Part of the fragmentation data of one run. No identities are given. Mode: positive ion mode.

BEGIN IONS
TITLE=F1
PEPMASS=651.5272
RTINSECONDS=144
59.0625 7
125.0013 4
166.0607 3
184.0737 100
185.0759 22
195.0349 3
546.3513 3
547.3312 4
615.1719 4
649.3721 3
651.5323 51
END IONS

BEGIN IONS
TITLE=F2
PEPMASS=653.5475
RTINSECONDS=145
59.0627 13
184.0748 3
185.0702 1
195.0324 1
309.2745 1
459.2484 3
459.3497 3
487.2737 4
487.2903 3
524.3409 1
524.3716 1
546.3280 1
546.3569 10
593.2010 1
593.2224 1
616.1772 2
633.3184 1
636.3030 1
636.4050 1
636.5101 1
651.4355 1
653.5428 100
END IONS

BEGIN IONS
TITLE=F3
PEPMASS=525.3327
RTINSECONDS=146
86.0983 5
104.1085 23
105.1113 6
125.0008 7
166.0636 2
184.0743 100
185.0767 30
258.1107 3
341.3064 2
342.3096 7
448.2943 3
507.3647 54
523.6978 6
END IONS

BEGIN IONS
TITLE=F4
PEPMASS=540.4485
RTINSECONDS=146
133.0856 9
177.1136 7
191.1051 5
195.0341 12
263.2378 4
279.2416 3
327.2021 30
327.2353 3
389.3455 8
403.3622 3
409.3280 3
459.4219 5
469.4000 12
469.4247 3
480.2000 12
487.4116 15
505.4250 63
505.4672 5
523.3976 7
523.4320 44
523.4610 11
540.4463 100
END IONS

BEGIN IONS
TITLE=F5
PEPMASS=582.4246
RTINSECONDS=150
104.1077 3
184.0736 13
506.3595 8
524.3713 100
582.4225 11
END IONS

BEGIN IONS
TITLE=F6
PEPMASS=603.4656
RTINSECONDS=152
321.2104 100
339.2209 12
603.4655 64
END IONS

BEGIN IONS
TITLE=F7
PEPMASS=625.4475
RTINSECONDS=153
59.0628 1
237.0801 1
343.2017 12
526.3708 1
565.2568 1
625.4453 100
END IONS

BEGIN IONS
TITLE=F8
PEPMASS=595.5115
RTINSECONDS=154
195.0374 3
263.2362 4
279.2336 9
281.2505 4
297.2453 3
316.1979 10
391.3568 8
401.1938 100
401.2376 4
421.3716 4
435.3270 4
435.3518 6
436.1824 5
535.2495 5
541.4626 7
542.4796 5
559.4678 29
560.4722 50
577.4236 4
577.4835 65
578.4770 15
595.5132 14
END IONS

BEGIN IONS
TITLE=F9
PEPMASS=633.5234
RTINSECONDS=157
59.0631 4
498.1461 8
515.2352 2
555.1467 3
556.1568 4
557.1546 8
560.1509 4
571.1787 13
573.1708 3
615.1730 4
616.1767 100
618.1472 2
633.5193 21
END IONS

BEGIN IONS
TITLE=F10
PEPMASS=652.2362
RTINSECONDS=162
59.0631 5
184.0746 100
186.0818 8
195.0501 4
309.2727 27
635.2995 39
END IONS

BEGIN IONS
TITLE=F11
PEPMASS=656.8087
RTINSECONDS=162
337.0268 2
395.0958 2
525.1820 6
526.1846 5
527.1905 9
581.2430 20
582.2463 13
583.2473 41
584.2476 11
616.1761 2
637.3050 63
638.3100 10
639.3119 100
640.3143 28
654.3276 6
656.8104 11
END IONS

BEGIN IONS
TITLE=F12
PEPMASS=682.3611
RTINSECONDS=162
337.0189 1
393.0951 1
525.1783 1
581.2441 12
616.1425 1
616.1713 1
622.3519 1
637.3052 17
665.4518 1
665.4824 1
680.1498 1
680.1734 1
682.3638 100
END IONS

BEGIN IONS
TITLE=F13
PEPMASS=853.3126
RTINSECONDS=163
217.0186 25
217.1079 1
616.1711 2
617.1779 6
659.2317 1
659.2865 53
735.2857 3
793.2244 4
853.3152 100
END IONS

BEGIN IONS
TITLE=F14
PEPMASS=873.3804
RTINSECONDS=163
116.9661 4
134.9795 3
195.0351 21
237.0831 100
617.1853 4
659.2886 3
675.2593 6
813.1950 7
873.3914 18
END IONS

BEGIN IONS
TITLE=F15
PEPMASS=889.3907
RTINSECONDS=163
59.0629 9
195.0353 35
253.0901 100
695.3644 35
831.3483 3
889.3922 25
END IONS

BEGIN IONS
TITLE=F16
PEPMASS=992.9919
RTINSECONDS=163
525.1907 4
581.2510 26
637.3086 100
654.3206 10
654.3438 6
654.3636 2
660.2721 3
695.3238 4
695.3648 59
695.4029 2
END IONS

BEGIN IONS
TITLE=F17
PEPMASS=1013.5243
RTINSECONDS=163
100.1123 6
337.0202 2
376.3118 6
581.2410 16
637.3046 100
638.3517 3
654.3381 22
695.3618 8
695.3928 4
734.0195 3
736.4053 89
737.4276 3
893.2415 4
974.8986 6
974.9183 3
974.9514 5
1013.5355 28
END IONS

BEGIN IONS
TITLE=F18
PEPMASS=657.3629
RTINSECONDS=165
527.1832 4
528.1894 5
581.2436 5
582.2468 5
583.2482 10
584.2498 30
616.1756 8
637.3051 12
638.3083 12
639.3077 4
640.3132 100
END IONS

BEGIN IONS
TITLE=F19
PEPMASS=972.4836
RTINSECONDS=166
581.2400 18
637.3055 100
654.3319 20
972.4752 16
END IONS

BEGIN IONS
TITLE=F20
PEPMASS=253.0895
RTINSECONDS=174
59.0630 48
88.9375 3
114.9528 2
116.9683 73
134.9783 7
152.9897 2
195.0368 100
253.0912 7
END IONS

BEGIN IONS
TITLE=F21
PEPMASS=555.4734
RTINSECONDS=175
59.0634 22
207.0268 3
208.0393 3
223.0583 2
223.0688 8
224.0585 2
266.9865 4
267.0033 4
282.0626 9
298.0919 1
355.0691 8
356.0704 9
371.1043 16
372.1013 25
372.1418 10
491.2604 2
495.1972 5
520.4155 2
538.1429 5
538.4049 2
555.4739 100
END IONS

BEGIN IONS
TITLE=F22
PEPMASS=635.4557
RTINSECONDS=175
59.0661 2
195.0380 1
337.2229 1
355.2178 15
373.2242 3
573.1870 3
575.3159 1
575.3599 1
616.1679 1
617.1773 5
618.1779 17
618.2177 1
619.4725 2
635.4575 100
END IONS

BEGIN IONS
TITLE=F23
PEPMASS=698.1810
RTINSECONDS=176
521.1401 16
594.1613 15
594.1858 8
636.0991 2
636.5049 2
638.1592 100
656.1666 19
656.1993 2
698.1871 46
END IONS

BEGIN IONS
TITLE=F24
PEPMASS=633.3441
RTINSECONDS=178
59.0627 3
498.1515 16
555.1508 3
556.1542 6
557.1614 8
560.1371 3
560.1601 3
571.1760 16
615.1674 7
616.1773 100
618.1482 2
633.3387 16
END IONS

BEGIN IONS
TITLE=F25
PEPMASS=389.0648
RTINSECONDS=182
116.9681 32
134.9782 5
195.0359 100
371.0560 18
389.0615 7
END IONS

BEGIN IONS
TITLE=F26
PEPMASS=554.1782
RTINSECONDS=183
73.0475 4
207.0327 10
223.0629 27
267.0000 24
281.0522 23
285.0067 3
297.0831 6
299.0582 2
341.0166 5
355.0711 84
371.1019 100
429.0943 2
519.1385 7
537.1476 8
537.4274 9
554.1744 23
END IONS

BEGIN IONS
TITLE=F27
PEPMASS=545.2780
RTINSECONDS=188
91.0556 4
144.9483 2
152.9816 2
165.0327 4
183.0417 14
229.0024 36
240.0818 2
240.0932 2
272.0550 5
379.1083 11
435.1705 100
545.2850 35
END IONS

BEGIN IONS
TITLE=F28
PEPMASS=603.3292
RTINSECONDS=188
59.0619 11
91.0560 4
195.0390 2
229.0035 6
240.0856 3
272.0505 2
323.1791 2
323.2786 2
323.2857 3
409.2976 2
418.7727 2
422.9405 2
435.1627 15
439.2159 1
510.4337 3
543.3676 10
545.1104 12
545.1465 1
545.2629 5
545.2929 3
585.4554 7
603.3342 100
END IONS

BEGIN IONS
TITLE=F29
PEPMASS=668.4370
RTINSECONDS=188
59.0621 16
195.0341 4
327.2029 2
329.1971 2
370.3623 2
432.4188 2
474.3635 5
604.1622 1
604.1796 2
608.2156 1
608.4349 13
615.1793 1
632.1898 8
633.1826 3
633.4365 4
650.3870 4
650.4337 1
651.4905 4
668.4382 100
END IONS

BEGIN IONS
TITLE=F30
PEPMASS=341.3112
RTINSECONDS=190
57.0788 6
59.0630 100
71.0899 8
91.0523 16
152.0653 15
152.0703 10
159.1196 7
165.0751 16
171.0596 5
195.0342 8
214.9501 9
228.0908 6
229.0395 28
238.9926 6
259.0528 6
259.0687 6
265.0582 18
296.2907 26
296.3102 13
296.9537 12
323.2301 7
341.3122 72
END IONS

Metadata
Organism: Homo sapiens
Sample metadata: material: blood plasma; treatment: electroconvulsive therapy; method: QTOF positive mode; clinical group: treatment-resistant depression; time: baseline before first ECT
Study: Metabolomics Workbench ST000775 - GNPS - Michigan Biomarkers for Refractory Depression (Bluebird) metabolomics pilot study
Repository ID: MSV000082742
